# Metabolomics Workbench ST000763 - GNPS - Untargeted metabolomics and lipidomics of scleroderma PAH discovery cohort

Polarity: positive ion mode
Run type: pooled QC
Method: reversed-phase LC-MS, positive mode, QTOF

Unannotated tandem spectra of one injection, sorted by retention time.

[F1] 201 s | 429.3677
59.0639: 65.7; 88.1142: 10.3;
89.1175: 3.3; 102.1288: 7.7;
165.0888: 8.9; 220.2088: 2.1;
341.0291: 3.9; 394.3867: 4.1;
429.3695: 100.0

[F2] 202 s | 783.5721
301.1375: 1.1; 393.2964: 100.0;
413.2654: 37.9; 425.3289: 1.1;
783.5680: 53.7

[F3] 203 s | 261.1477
98.9750: 100.0; 99.9795: 16.7;
140.0055: 29.1; 141.0039: 19.1;
159.0350: 69.6; 159.9999: 10.6;
160.0352: 33.9; 174.1095: 11.0;
201.0665: 33.5; 219.0586: 16.5

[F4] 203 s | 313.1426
65.0417: 3.7; 91.0547: 74.2;
102.1252: 3.6; 121.0310: 3.8;
149.0219: 100.0; 205.0848: 20.9;
212.1264: 7.1; 239.0722: 6.7;
271.9306: 2.7; 313.1408: 52.1

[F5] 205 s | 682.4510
59.0625: 8.7; 119.0866: 15.7;
411.1849: 10.9; 441.1951: 8.9;
531.2667: 23.7; 622.1744: 21.3;
622.1939: 23.9; 665.3331: 45.2;
665.3676: 15.8; 682.4507: 100.0

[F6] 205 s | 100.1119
53.0414: 4.4; 55.0569: 100.0;
58.0681: 3.5; 83.0875: 80.1;
100.1143: 81.3

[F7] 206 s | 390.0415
88.1135: 14.2; 102.1274: 15.3;
129.0526: 36.5; 349.0539: 44.8;
355.2613: 23.8; 355.3205: 52.0;
372.3221: 24.4; 372.3316: 14.6;
373.3197: 100.0; 373.3387: 14.6

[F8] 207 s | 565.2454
215.1391: 3.3; 223.0512: 15.7;
279.1141: 15.8; 425.3155: 3.1;
453.1223: 16.2; 505.2856: 12.3;
509.1678: 13.7; 509.1886: 28.6;
548.4456: 8.1; 565.2443: 100.0

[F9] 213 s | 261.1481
98.9767: 100.0; 99.9772: 42.5;
140.0013: 32.7; 141.0107: 26.1;
158.9947: 30.2; 159.0324: 27.5;
160.0392: 21.3; 201.0275: 13.1;
201.0703: 13.1; 220.1096: 20.6

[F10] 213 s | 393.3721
149.0233: 100.0; 150.0266: 96.9;
151.0288: 58.9; 167.0339: 11.2;
168.0369: 13.6; 169.0376: 8.8;
263.1564: 5.1; 280.1617: 8.2;
281.1653: 12.7; 393.3725: 8.7

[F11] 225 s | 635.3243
467.1328: 8.6; 499.1729: 7.0;
515.3222: 3.8; 523.2081: 17.7;
573.1663: 3.5; 573.2066: 6.7;
575.3890: 8.7; 579.2689: 26.6;
618.1825: 30.7; 635.3252: 100.0

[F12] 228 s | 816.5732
184.0726: 11.1; 185.0750: 0.5;
676.4520: 0.6; 716.4774: 0.6;
798.5610: 15.2; 816.5731: 100.0

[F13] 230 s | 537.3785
69.0363: 5.3; 88.1157: 10.6;
129.0531: 13.4; 147.0629: 12.7;
239.2422: 9.8; 282.0616: 4.6;
385.2951: 100.0; 403.3097: 97.3;
519.3765: 6.9; 520.4465: 7.6

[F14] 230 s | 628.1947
223.0631: 26.5; 266.9981: 19.3;
281.0504: 19.4; 341.0173: 18.7;
355.0694: 87.1; 371.1010: 100.0;
429.0873: 15.9; 445.1192: 29.8;
593.1572: 9.1; 628.1927: 69.7

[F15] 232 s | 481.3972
88.1136: 51.9; 89.1166: 28.1;
329.2708: 8.0; 330.2654: 20.6;
330.2819: 9.6; 413.2563: 9.0;
413.2814: 7.5; 464.3484: 8.1;
464.4388: 8.6; 481.3971: 100.0

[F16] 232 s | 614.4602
133.0653: 1.7; 177.0907: 22.9;
281.2443: 3.2; 317.2650: 2.7;
415.2342: 5.1; 496.1451: 2.0;
555.1655: 6.1; 597.4828: 2.0;
597.5095: 2.2; 614.4621: 100.0

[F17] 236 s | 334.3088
97.0647: 2.2; 207.1352: 2.4;
222.1680: 4.1; 251.1517: 3.1;
275.1531: 3.2; 299.1807: 8.8;
299.2293: 4.6; 316.3067: 2.3;
317.2337: 2.3; 334.3113: 100.0

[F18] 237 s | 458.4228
88.1130: 100.0; 317.3091: 8.1;
335.3223: 22.5; 352.3311: 9.2;
353.3335: 25.3; 381.3008: 11.0;
397.2941: 9.1; 398.2960: 52.3;
423.3274: 14.0; 441.3474: 91.0

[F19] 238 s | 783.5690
88.1142: 3.7; 184.0697: 2.5;
393.2976: 41.4; 393.3532: 6.1;
397.2932: 5.8; 413.2639: 20.6;
698.3674: 1.6; 723.3932: 1.8;
765.5223: 3.4; 783.5621: 100.0

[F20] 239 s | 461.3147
88.1155: 19.9; 201.1651: 7.2;
270.3213: 5.6; 347.3082: 9.5;
378.1399: 6.6; 378.1687: 9.9;
401.3449: 6.8; 417.3305: 100.0;
443.3734: 25.0; 444.2669: 10.7

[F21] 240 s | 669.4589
203.1431: 2.8; 219.1747: 100.0;
279.0901: 2.5; 413.2653: 2.1;
466.2353: 2.5; 540.3136: 1.9;
596.3676: 32.1; 609.3845: 2.2;
616.1876: 3.3; 669.4606: 65.8

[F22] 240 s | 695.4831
203.1418: 4.3; 219.1746: 100.0;
242.1152: 6.7; 269.1001: 4.6;
408.2575: 4.2; 580.5375: 74.5;
622.3789: 9.6; 622.4033: 3.2;
635.3261: 3.1; 678.4454: 54.6

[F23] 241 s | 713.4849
163.1113: 6.7; 219.1726: 16.7;
416.1403: 4.3; 472.1979: 7.7;
472.2124: 2.7; 528.2667: 22.4;
654.4478: 6.6; 696.3393: 3.0;
696.4695: 3.0; 713.4904: 100.0

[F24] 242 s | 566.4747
88.1134: 22.4; 102.1292: 1.6;
147.1183: 2.4; 233.2255: 2.1;
313.2937: 1.5; 369.3523: 89.8;
479.3730: 1.7; 531.4578: 2.2;
549.4508: 1.7; 566.4728: 100.0

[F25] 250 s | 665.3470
119.0853: 15.4; 133.0641: 14.4;
237.1632: 22.7; 279.1220: 9.9;
307.1207: 7.1; 411.1755: 11.2;
413.2657: 5.0; 531.2761: 7.7;
545.2457: 6.7; 665.3463: 100.0

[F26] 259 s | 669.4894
59.0624: 1.5; 279.0901: 1.8;
363.1742: 0.8; 413.2665: 1.5;
486.4249: 13.6; 606.4534: 2.0;
610.4177: 19.8; 616.1787: 1.5;
667.3585: 1.2; 669.4886: 100.0

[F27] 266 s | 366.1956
88.1139: 46.0; 181.0607: 2.5;
201.0462: 8.8; 223.1084: 6.4;
279.0926: 100.0; 282.1809: 4.7;
324.2034: 3.2; 331.2555: 2.8;
349.2961: 5.9; 366.1992: 42.5

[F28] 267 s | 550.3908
133.1040: 3.8; 165.0910: 100.0;
205.1159: 4.4; 429.3769: 50.0;
488.2745: 3.9; 490.2597: 15.2;
497.4348: 13.3; 532.4474: 4.1;
533.4379: 6.1; 533.4604: 7.9

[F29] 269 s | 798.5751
113.1338: 2.0; 149.0228: 16.8;
167.0336: 5.3; 184.0732: 12.7;
261.1500: 3.0; 279.1607: 7.4;
391.2844: 100.0; 408.3093: 2.8;
521.4629: 2.3; 780.5521: 25.1

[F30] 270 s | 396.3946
58.8958: 2.7; 59.0632: 100.0;
88.1125: 3.7; 123.1189: 3.8;
295.1926: 4.3; 336.1789: 2.6;
338.3406: 3.9; 379.3059: 12.9;
379.3532: 4.2; 396.3973: 79.5

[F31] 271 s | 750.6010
184.0735: 1.9; 301.1385: 2.9;
360.3226: 3.1; 413.2652: 100.0;
655.1246: 1.6; 750.5931: 30.7

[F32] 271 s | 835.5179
163.1115: 11.2; 219.1735: 29.3;
280.0940: 10.3; 382.1561: 9.6;
544.2563: 11.7; 593.2664: 10.1;
650.3257: 10.8; 706.3726: 20.0;
762.4306: 47.4; 818.4913: 100.0

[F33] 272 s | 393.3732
109.1016: 20.8; 149.0236: 100.0;
150.0268: 90.0; 151.0286: 51.7;
167.0344: 12.4; 168.0389: 10.3;
169.0408: 8.8; 280.1621: 9.1;
281.1659: 7.5; 393.3755: 34.2

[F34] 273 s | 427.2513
88.1130: 3.3; 164.9841: 10.2;
179.0010: 17.2; 180.9818: 2.6;
247.0636: 13.7; 261.0777: 4.7;
263.0583: 1.4; 329.1393: 2.1;
410.4069: 2.9; 427.2510: 100.0

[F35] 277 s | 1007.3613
479.0817: 2.4; 616.1757: 5.7;
617.1794: 10.3; 621.3129: 1.6;
622.3080: 1.0; 638.3411: 0.7;
643.2916: 1.8; 895.2312: 27.7;
951.2933: 19.8; 1007.3528: 100.0

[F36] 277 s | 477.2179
213.1637: 3.9; 215.1429: 7.8;
223.0513: 14.6; 243.1768: 4.2;
271.2050: 15.7; 279.1147: 21.6;
305.0347: 12.2; 335.1756: 52.6;
361.0981: 31.4; 417.1601: 100.0

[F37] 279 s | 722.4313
60.0839: 1.5; 102.1286: 55.1;
335.1762: 1.3; 433.1537: 1.4;
453.1240: 1.5; 509.1855: 6.7;
565.2452: 5.8; 621.3087: 88.4;
720.1204: 1.4; 722.4250: 100.0

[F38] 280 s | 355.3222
57.0731: 10.4; 97.1006: 7.3;
165.0624: 7.5; 265.2559: 19.0;
267.2711: 12.7; 321.3061: 7.7;
321.3224: 7.0; 337.3083: 100.0;
338.3410: 59.2; 355.3268: 50.6

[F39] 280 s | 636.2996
184.0677: 2.7; 219.1727: 23.8;
279.1059: 3.4; 565.2143: 19.1;
565.2374: 19.1; 565.2609: 35.8;
619.1964: 44.9; 619.2888: 12.5;
619.3633: 5.0; 621.3029: 100.0

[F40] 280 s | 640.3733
336.1814: 5.7; 337.1840: 4.8;
454.1271: 6.7; 455.1298: 8.8;
510.1895: 18.1; 511.1913: 25.7;
566.2521: 10.3; 567.2543: 31.1;
622.3148: 7.0; 623.3157: 100.0

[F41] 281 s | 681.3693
215.1430: 3.5; 223.0513: 6.6;
271.2057: 8.9; 279.1145: 9.7;
335.1775: 15.3; 453.1232: 14.5;
509.1845: 37.7; 565.2473: 45.8;
621.3090: 100.0; 681.3741: 9.5

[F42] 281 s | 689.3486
69.0465: 10.9; 184.0737: 2.1;
509.1943: 2.6; 565.2625: 1.4;
621.3079: 3.8; 621.3282: 2.3;
628.3037: 1.3; 628.3272: 2.5;
629.3237: 14.2; 689.3464: 100.0

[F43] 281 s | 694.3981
74.0982: 9.3; 184.0720: 2.4;
185.0747: 0.6; 335.1757: 0.6;
509.1881: 1.3; 565.2407: 1.0;
579.5344: 10.3; 621.3103: 10.4;
694.3993: 100.0

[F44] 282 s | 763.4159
143.1180: 58.4; 143.1543: 100.0;
184.0716: 4.1; 565.2318: 4.8;
616.1777: 17.0; 621.3210: 5.4;
622.3018: 9.0; 643.2939: 8.5;
703.3041: 38.8; 722.2549: 11.1

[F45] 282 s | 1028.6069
391.2835: 2.1; 509.1851: 3.8;
565.2479: 7.2; 621.3100: 100.0;
638.3378: 35.5; 1028.6111: 14.9

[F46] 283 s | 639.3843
279.1146: 5.9; 335.1772: 7.4;
336.1810: 9.1; 453.1222: 7.0;
454.1258: 9.3; 509.1840: 15.4;
510.1870: 23.1; 565.2471: 9.0;
566.2491: 32.5; 622.3113: 100.0

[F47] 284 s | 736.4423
116.1078: 1.6; 116.1437: 32.6;
184.0723: 2.2; 454.2966: 1.2;
509.1827: 1.7; 621.2929: 1.6;
623.3138: 4.8; 637.4550: 2.0;
676.4105: 1.9; 736.4435: 100.0

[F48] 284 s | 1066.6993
165.0907: 16.7; 179.1069: 0.5;
428.3646: 0.5; 429.3724: 28.4;
445.3922: 0.8; 446.3980: 2.1;
621.3092: 0.9; 1049.6758: 29.9;
1066.7001: 100.0

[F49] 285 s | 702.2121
223.0640: 14.7; 266.9994: 11.9;
281.0511: 18.4; 341.0183: 27.3;
355.0707: 60.4; 371.1019: 61.5;
429.0892: 45.3; 445.1203: 44.8;
667.1745: 15.6; 702.2130: 100.0

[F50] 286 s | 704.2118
355.0699: 16.4; 356.0703: 9.6;
357.0670: 21.5; 371.1009: 16.8;
373.0993: 21.5; 431.0869: 18.9;
447.1187: 19.9; 644.2930: 31.5;
669.1727: 11.4; 704.2105: 100.0

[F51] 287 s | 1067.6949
165.0915: 11.9; 166.0940: 2.0;
429.3735: 13.7; 430.3778: 11.7;
445.3810: 0.6; 446.3949: 1.7;
447.3979: 1.4; 643.2899: 0.6;
1050.6761: 24.0; 1067.7042: 100.0

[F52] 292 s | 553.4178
59.0619: 4.9; 59.0686: 4.6;
465.3494: 4.7; 500.4523: 8.1;
500.4737: 3.6; 518.4001: 4.9;
518.4772: 9.9; 535.4606: 5.0;
536.5128: 5.0; 553.4180: 100.0

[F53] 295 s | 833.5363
219.1732: 67.7; 413.2712: 30.0;
414.2668: 37.3; 442.3042: 29.6;
573.4897: 46.5; 648.5021: 51.2;
699.5776: 20.9; 760.4442: 29.6;
770.5077: 57.6; 816.5143: 100.0

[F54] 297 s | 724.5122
100.1136: 2.8; 102.1292: 8.2;
103.1318: 3.1; 184.0734: 3.0;
623.2997: 4.0; 625.4203: 3.7;
683.2303: 25.9; 683.2545: 3.3;
707.4227: 3.2; 724.5137: 100.0

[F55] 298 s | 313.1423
65.0428: 3.8; 88.1113: 3.3;
91.0557: 80.6; 127.0902: 5.3;
149.0229: 100.0; 184.1027: 5.8;
205.0848: 34.3; 239.0642: 4.1;
296.1688: 5.0; 313.1386: 51.1

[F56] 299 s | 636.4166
88.1132: 14.1; 257.1859: 3.9;
281.0967: 2.0; 451.1054: 1.5;
563.2311: 5.4; 576.3167: 1.9;
619.2938: 49.0; 619.5032: 1.4;
619.5473: 2.3; 636.4178: 100.0

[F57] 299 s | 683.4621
59.0635: 4.2; 494.3894: 3.9;
499.4880: 2.3; 511.2048: 2.8;
567.2519: 7.2; 623.3160: 26.9;
623.4296: 3.2; 623.4666: 4.7;
624.4810: 10.4; 683.4650: 100.0

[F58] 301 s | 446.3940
139.0753: 14.6; 140.0809: 4.9;
165.0905: 74.0; 290.2933: 7.5;
307.3058: 3.7; 308.3023: 11.5;
418.3592: 4.0; 418.3766: 6.4;
428.3896: 100.0; 429.3708: 41.9

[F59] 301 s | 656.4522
119.0828: 7.1; 514.4485: 6.0;
591.3777: 10.2; 597.3923: 29.8;
615.1609: 6.5; 616.1753: 43.6;
621.4360: 6.6; 639.3337: 8.0;
639.4283: 18.3; 656.4542: 100.0

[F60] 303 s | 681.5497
468.4781: 2.0; 474.4667: 1.8;
492.4825: 1.4; 498.4855: 15.6;
509.1821: 2.3; 565.2441: 2.1;
621.3114: 12.9; 622.4747: 29.0;
639.3245: 1.4; 681.5505: 100.0

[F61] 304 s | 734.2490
184.0733: 19.9; 185.0760: 2.4;
557.1627: 2.0; 616.1769: 100.0;
638.1737: 1.4; 674.2266: 19.8;
675.5388: 7.2; 675.5740: 1.8;
676.5453: 83.3; 734.2430: 9.7

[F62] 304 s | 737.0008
514.4570: 16.6; 618.1814: 9.6;
619.1779: 10.6; 638.4489: 23.7;
639.4502: 10.5; 677.2314: 10.8;
697.5270: 67.8; 698.5363: 18.7;
706.0083: 49.5; 737.0064: 100.0

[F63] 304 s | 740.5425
88.1129: 7.6; 282.2807: 1.8;
350.3432: 3.8; 515.4634: 2.1;
617.4053: 1.7; 638.4565: 4.3;
639.4565: 2.7; 697.5258: 11.0;
698.5262: 11.6; 740.5421: 100.0

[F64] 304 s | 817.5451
163.1114: 6.1; 219.1742: 10.3;
470.2282: 3.8; 576.2691: 18.7;
632.3309: 32.7; 688.3950: 67.3;
697.5236: 2.4; 744.4594: 16.2;
800.5212: 6.7; 817.5453: 100.0

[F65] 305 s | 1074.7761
616.1639: 3.0; 638.4449: 4.5;
639.4495: 5.7; 697.5240: 50.5;
698.5205: 23.7; 699.5388: 2.4;
777.4827: 3.8; 1043.7310: 2.0;
1043.7727: 7.6; 1074.7753: 100.0

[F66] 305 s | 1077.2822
514.4578: 8.6; 638.4537: 18.7;
639.4459: 5.1; 676.5416: 2.0;
697.5224: 100.0; 698.5279: 24.7;
1017.4237: 2.4; 1036.3861: 8.5;
1046.2599: 4.9; 1077.2849: 97.9

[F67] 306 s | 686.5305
184.0743: 23.1; 391.2840: 5.2;
514.4648: 14.7; 638.4510: 16.4;
645.3048: 20.8; 651.4850: 8.5;
669.4379: 6.6; 669.4982: 12.3;
675.5404: 52.2; 686.5259: 100.0

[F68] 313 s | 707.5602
184.0753: 0.8; 185.0798: 0.5;
494.4920: 3.3; 500.4844: 1.9;
518.4897: 1.1; 524.5010: 12.5;
648.4869: 24.8; 707.5668: 100.0

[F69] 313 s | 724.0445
146.9811: 2.2; 540.4750: 46.5;
541.4778: 64.9; 664.4656: 55.8;
665.4686: 100.0; 724.0372: 11.0

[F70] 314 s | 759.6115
184.0731: 22.8; 683.5424: 1.0;
701.5576: 100.0; 759.6106: 18.8

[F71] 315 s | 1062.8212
184.0726: 13.4; 616.1749: 5.9;
617.1844: 3.1; 664.4702: 8.1;
700.5698: 2.9; 701.5555: 90.3;
702.5508: 2.9; 723.5397: 72.5;
724.5376: 11.8; 1062.8152: 100.0

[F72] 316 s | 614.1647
281.0517: 12.0; 282.0520: 6.5;
283.0495: 11.7; 297.0814: 8.3;
299.0812: 9.7; 355.0700: 9.0;
357.0689: 17.0; 555.1739: 5.8;
597.1340: 9.8; 614.1716: 100.0

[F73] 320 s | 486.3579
59.0606: 0.6; 88.1132: 38.3;
399.2607: 16.6; 451.4265: 24.9;
469.4165: 8.2; 486.3521: 100.0

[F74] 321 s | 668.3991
159.0799: 8.1; 215.1413: 8.2;
231.0779: 6.0; 253.1233: 7.6;
271.2020: 3.0; 309.1870: 6.0;
539.2573: 11.0; 595.3172: 27.8;
623.3547: 2.7; 651.3809: 100.0

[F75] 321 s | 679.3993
59.0634: 39.5; 184.0737: 100.0;
185.0757: 30.1; 186.0765: 18.6;
617.1878: 6.0; 618.1685: 9.9;
618.1910: 8.4; 619.1837: 74.8;
621.3187: 6.0; 621.3486: 17.2

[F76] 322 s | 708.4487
88.1132: 100.0; 184.0706: 9.8;
506.4895: 11.5; 525.5166: 6.7;
567.4375: 4.9; 621.3506: 36.1;
648.1443: 5.9; 649.4973: 5.0;
678.9904: 11.0

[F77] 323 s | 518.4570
88.1130: 29.9; 100.1104: 4.2;
128.1232: 5.4; 262.2545: 1.0;
367.3252: 2.3; 431.3357: 6.8;
431.3578: 18.8; 518.4576: 100.0

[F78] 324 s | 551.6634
59.0600: 21.3; 104.0685: 1.4;
187.0373: 3.9; 355.0724: 10.6;
432.4150: 2.9; 469.3607: 97.7;
533.4539: 13.0; 534.4927: 9.8;
551.6699: 100.0

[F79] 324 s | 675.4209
184.0720: 13.8; 614.1823: 1.2;
615.1840: 9.9; 616.1455: 0.5;
616.1821: 2.8; 617.1738: 7.4;
657.5234: 1.9; 675.4222: 100.0

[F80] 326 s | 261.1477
98.9758: 100.0; 99.9801: 39.3;
140.0004: 16.7; 140.0071: 11.2;
141.0322: 11.2; 158.9926: 45.8;
159.0345: 47.5; 159.9979: 13.9;
160.0419: 23.8; 174.1098: 24.9

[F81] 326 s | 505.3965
59.0629: 67.5; 115.0835: 2.0;
149.0174: 0.9; 447.3928: 3.9;
470.3752: 8.0; 488.3749: 1.6;
505.4023: 100.0

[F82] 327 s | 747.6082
184.0736: 44.6; 301.1420: 1.0;
687.3492: 1.0; 689.4511: 1.3;
689.5558: 100.0; 730.5184: 1.2;
742.5184: 1.3; 743.5488: 2.0;
743.5827: 1.3; 747.5994: 99.1

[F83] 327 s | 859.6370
301.1404: 1.1; 413.2669: 100.0;
469.3611: 18.5; 777.5440: 1.3;
859.6406: 48.7

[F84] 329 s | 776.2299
281.0511: 24.0; 297.0828: 9.6;
341.0182: 20.0; 355.0703: 51.3;
371.1016: 57.6; 429.0885: 29.5;
445.1200: 31.9; 503.1075: 22.2;
741.1927: 24.9; 776.2292: 100.0

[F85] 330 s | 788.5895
184.0735: 12.9; 599.4993: 1.4;
730.5358: 100.0; 788.5878: 24.3

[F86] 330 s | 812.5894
184.0733: 11.8; 627.5280: 4.8;
703.5129: 1.5; 752.5115: 4.6;
754.5362: 100.0; 794.6129: 1.3

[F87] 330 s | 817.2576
59.0637: 7.9; 179.1070: 4.6;
184.0739: 9.4; 219.1739: 9.7;
470.2286: 2.4; 688.3896: 2.1;
730.5366: 94.7; 744.4611: 1.9;
800.5203: 7.9; 817.2578: 100.0

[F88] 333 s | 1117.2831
617.1726: 100.0; 693.4623: 43.4;
752.5035: 59.0; 753.5211: 41.4;
802.5367: 67.4; 826.5423: 52.6;
1057.4055: 31.2; 1087.4727: 30.2;
1096.7031: 30.3; 1099.2567: 30.3

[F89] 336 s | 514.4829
88.1135: 67.9; 207.0656: 3.7;
223.1395: 1.0; 413.2771: 5.2;
497.4523: 4.3; 514.4838: 100.0

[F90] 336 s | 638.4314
88.1132: 22.4; 223.0528: 2.4;
271.2039: 2.1; 279.1136: 3.4;
335.1789: 3.5; 453.1234: 3.7;
509.1841: 17.5; 565.2435: 13.3;
621.3071: 89.9; 638.4296: 100.0

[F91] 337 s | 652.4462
88.1130: 1.2; 102.1287: 27.3;
439.2006: 1.3; 473.3604: 1.8;
551.3347: 1.0; 617.4802: 2.1;
617.5311: 1.5; 635.3412: 3.5;
635.3653: 11.1; 652.4426: 100.0

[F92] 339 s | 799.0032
149.0202: 43.3; 184.0707: 78.3;
391.2809: 100.0; 392.2749: 10.5;
392.2958: 5.2; 462.9966: 5.7;
475.9875: 5.8; 613.5385: 39.2

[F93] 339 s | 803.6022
203.1434: 2.9; 204.1463: 2.1;
219.1741: 100.0; 220.1774: 88.8;
221.1806: 32.4; 620.4738: 3.0;
730.4664: 6.9; 744.4615: 3.7;
786.5304: 46.9; 800.9952: 2.0

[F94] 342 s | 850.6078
184.0733: 11.7; 590.5297: 2.7;
792.5522: 100.0; 833.5518: 1.2;
850.5972: 46.2

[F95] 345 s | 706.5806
125.0001: 0.9; 184.0736: 35.7;
185.0766: 17.0; 186.0781: 14.2;
187.0808: 2.1; 688.5739: 2.0;
704.3299: 0.9; 706.5813: 100.0

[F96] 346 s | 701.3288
184.0714: 100.0; 184.0964: 7.9;
684.4609: 7.6

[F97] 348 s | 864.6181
184.0731: 9.5; 264.2690: 6.4;
265.2736: 4.8; 520.5089: 9.4;
521.5118: 15.8; 522.5157: 23.8;
540.5261: 3.9; 806.5689: 100.0;
846.6198: 52.4; 864.6278: 67.6

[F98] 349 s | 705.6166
86.0980: 1.6; 124.9998: 3.8;
184.0731: 100.0; 185.0763: 50.7;
186.0777: 24.7; 687.5688: 8.0;
703.3304: 3.3

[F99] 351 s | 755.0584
184.0726: 92.7; 703.5640: 22.5;
704.5841: 22.7; 706.5368: 82.0;
708.5446: 19.6; 725.5624: 32.0;
726.5609: 30.5; 728.5205: 100.0;
745.4728: 19.5; 755.0552: 32.1

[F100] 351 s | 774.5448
184.0734: 59.5; 589.5127: 11.0;
621.4982: 7.0; 707.4616: 12.3;
716.5500: 15.3; 744.5504: 87.1;
745.4777: 13.5; 757.5703: 6.6;
766.5342: 100.0; 767.5305: 6.3

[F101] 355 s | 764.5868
184.0733: 39.4; 337.2745: 8.9;
526.3270: 1.8; 579.5283: 1.9;
617.1806: 1.3; 623.5035: 100.0;
706.5396: 5.4; 751.5684: 3.7

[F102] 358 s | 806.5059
86.0980: 3.7; 125.0004: 8.8;
184.0730: 100.0; 184.9625: 2.8;
496.3398: 5.0; 550.3295: 2.8;
623.4986: 2.7; 803.9926: 17.3

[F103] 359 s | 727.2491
146.9815: 5.3; 184.0751: 2.7;
522.5218: 3.4; 544.5029: 43.9;
586.4922: 15.8; 668.4984: 100.0

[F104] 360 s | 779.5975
184.0739: 100.0; 729.5894: 14.0;
730.5945: 13.1; 732.5374: 18.2;
732.5588: 14.1; 733.5653: 47.9;
734.5630: 42.1; 735.5308: 18.0;
735.5649: 11.6; 752.5744: 16.2

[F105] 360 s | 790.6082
184.0734: 14.6; 369.3512: 29.8;
404.3878: 14.2; 649.5168: 4.4;
732.5524: 100.0

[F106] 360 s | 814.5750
184.0742: 18.3; 341.3072: 2.2;
342.3082: 3.6; 627.5340: 6.3;
628.5349: 9.9; 629.5413: 51.6;
631.5323: 1.3; 673.5173: 7.3;
756.5560: 3.4; 806.5670: 100.0

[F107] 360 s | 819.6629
184.0735: 16.2; 550.3347: 2.7;
732.5497: 100.0; 770.4860: 2.5;
806.5662: 8.6; 807.5562: 7.2;
808.5771: 8.6; 809.5818: 10.3;
810.5787: 3.0; 819.6578: 3.6

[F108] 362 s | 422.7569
86.0974: 2.0; 125.0025: 1.6;
163.0167: 2.4; 191.0389: 1.5;
219.0684: 1.2; 295.1958: 4.9;
367.1957: 100.0; 368.2029: 1.0;
419.2550: 7.5; 422.7619: 42.1

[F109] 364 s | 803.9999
184.0739: 63.9; 185.0763: 7.9;
599.5045: 4.0; 621.4849: 47.3;
745.4769: 52.0; 758.5630: 6.6;
780.5505: 2.7; 782.5674: 79.2;
783.5709: 100.0; 784.5762: 44.5

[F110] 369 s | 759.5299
86.0981: 4.7; 125.0002: 10.8;
184.0729: 100.0; 184.8570: 4.8;
184.9616: 5.4; 185.0752: 38.7;
496.3398: 2.3; 497.3433: 4.6;
576.5044: 2.6; 757.1491: 18.2

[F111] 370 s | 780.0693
146.9803: 2.8; 184.0731: 51.3;
185.0761: 6.1; 465.2410: 1.3;
575.5013: 5.2; 597.4843: 25.2;
721.4777: 34.1; 758.5672: 64.1;
759.5718: 100.0; 760.5726: 56.9

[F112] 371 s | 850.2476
267.0002: 4.3; 281.0539: 11.5;
341.0184: 10.1; 355.0688: 38.9;
371.1030: 25.0; 429.0911: 14.3;
445.1197: 17.7; 503.1050: 4.6;
815.2191: 15.8; 850.2484: 100.0

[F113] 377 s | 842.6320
184.0733: 12.3; 784.5844: 100.0;
842.6308: 38.3

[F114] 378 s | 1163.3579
184.0721: 8.1; 717.5425: 1.5;
758.5697: 51.3; 759.5789: 7.8;
782.5648: 2.8; 784.5831: 100.0;
785.5859: 15.6; 786.5945: 2.4;
808.5944: 2.1; 810.5776: 1.6

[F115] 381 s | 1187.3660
184.0736: 5.7; 623.4976: 3.2;
747.4902: 7.4; 772.5826: 7.4;
782.5659: 1.1; 784.5831: 86.7;
785.5865: 11.4; 806.5659: 100.0;
807.5691: 14.7; 1187.3575: 35.6

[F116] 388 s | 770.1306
184.0732: 35.9; 185.0766: 8.2;
186.0779: 3.2; 579.5344: 18.2;
580.5374: 53.3; 581.5411: 100.0;
629.5497: 1.5; 734.5646: 1.2;
752.5549: 3.3; 753.5552: 11.7

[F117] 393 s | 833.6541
184.0732: 31.5; 628.5458: 1.9;
649.5150: 2.3; 650.5198: 13.6;
746.5546: 1.3; 746.5875: 2.7;
760.5842: 17.5; 773.5057: 1.1;
774.5142: 16.8; 833.6465: 100.0

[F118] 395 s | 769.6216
184.0733: 46.7; 185.0759: 7.9;
580.5375: 2.5; 628.5352: 3.8;
760.5826: 98.6; 761.5861: 100.0;
762.5886: 7.7
